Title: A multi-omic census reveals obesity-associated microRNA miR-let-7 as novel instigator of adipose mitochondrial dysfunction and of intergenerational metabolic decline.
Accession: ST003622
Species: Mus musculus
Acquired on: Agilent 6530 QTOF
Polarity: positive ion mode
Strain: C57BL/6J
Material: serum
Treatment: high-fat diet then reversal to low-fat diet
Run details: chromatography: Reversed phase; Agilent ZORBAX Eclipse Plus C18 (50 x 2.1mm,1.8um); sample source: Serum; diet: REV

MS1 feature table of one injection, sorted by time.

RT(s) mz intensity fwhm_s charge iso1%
296 745.195 6.7e2 4 - -
297 389.072 1.7e3 5 - -
298 1021.502 9.6e2 3 - -
298 968.508 8.8e2 2 - -
298 375.108 8.0e2 5 - -
298 1021.658 8.5e2 3 - -
298 968.291 7.4e2 2 - -
299 968.692 7.2e2 3 - -
299 893.692 6.7e2 2 - -
299 304.177 1.8e3 2 - -
299 1021.361 9.8e2 2 - -
300 505.181 1.3e3 2 - -
300 483.197 7.1e2 5 - -
300 855.226 8.0e2 3 - -
301 449.065 1.9e3 4 - -
301 122.057 1.0e3 4 - -
301 225.037 9.4e2 2 - -
301 843.205 2.8e3 2 1 45
301 827.234 2.3e3 2 1 45
301 124.999 2.1e3 2 - -
301 77.039 1.8e3 2 - -
301 337.162 1.2e3 4 - -
301 813.262 9.1e2 2 - -
301 217.052 8.1e2 3 - -
301 846.240 7.2e2 2 - -
301 165.090 1.2e3 3 - -
301 209.116 6.8e2 3 - -
302 846.038 1.0e3 3 - -
302 845.830 9.4e2 3 - -
302 867.366 2.2e3 2 1 38
302 423.197 1.6e3 2 2 55
302 455.084 7.7e2 5 - -
302 845.632 8.5e2 3 - -
303 673.231 6.7e2 4 - -
303 505.183 1.4e3 2 - -
303 122.053 1.1e3 2 - -
304 171.101 1.2e3 2 - -
305 943.281 7.2e2 2 - -
305 493.092 2.7e3 3 - -
305 931.256 2.3e3 2 1 42
305 937.274 3.7e3 2 1 49
305 125.000 2.3e3 2 - -
305 915.280 1.7e3 2 1 42
305 77.039 1.4e3 3 - -
305 165.091 1.3e3 2 - -
305 247.055 1.0e3 3 - -
305 899.315 9.1e2 1 - -
305 593.233 8.2e2 2 - -
306 330.130 3.8e3 2 - -
306 137.131 1.3e3 2 - -
306 381.186 8.8e2 3 - -
306 972.699 7.3e2 2 - -
306 972.933 1.2e3 2 - -
308 968.803 1.9e3 1 - -
308 968.920 1.5e3 2 - -
309 425.215 8.8e2 2 - -
309 169.026 6.8e2 5 - -
309 537.117 2.3e3 3 - -
309 500.224 1.5e3 3 - -
309 269.066 6.9e2 2 - -
310 1025.329 1.6e3 2 1 50
310 1031.335 7.0e2 2 1 66
310 965.330 6.7e2 2 - -
310 543.137 2.0e3 2 - -
310 238.144 6.6e2 1 - -
310 216.160 6.6e2 1 - -
311 310.199 8.9e2 2 - -
311 158.002 7.1e2 2 - -
311 163.132 3.7e3 3 - -
311 185.113 1.8e3 3 - -
311 957.408 8.2e2 2 - -
311 107.071 1.0e3 2 - -
312 536.763 2.9e3 2 2 64
312 581.147 2.6e3 3 1 38
312 288.216 1.5e3 2 - -
312 537.757 9.3e2 2 - -
312 77.038 8.9e2 2 - -
312 124.999 1.8e3 3 - -
312 98.983 7.2e2 5 - -
312 165.090 6.9e2 5 - -
313 587.162 3.0e3 3 - -
313 283.091 1.1e3 2 - -
313 586.297 7.3e2 1 - -
314 125.983 7.7e2 2 - -
314 625.175 2.1e3 3 - -
314 188.126 7.9e2 1 - -
315 631.190 4.2e3 3 1 26
315 313.094 9.4e2 2 - -
315 305.103 8.4e2 3 - -
315 248.166 9.4e2 2 - -
316 121.140 7.7e2 5 - -
316 675.216 2.8e3 2 - -
317 151.098 8.2e2 2 - -
317 999.753 1.2e3 3 - -
317 999.999 3.4e3 2 2 80
317 1000.253 3.2e3 2 - -
317 1000.750 1.8e3 2 - -
317 1005.750 1.1e3 3 2 62
318 1005.496 8.8e2 2 2 92
319 232.095 8.5e2 5 - -
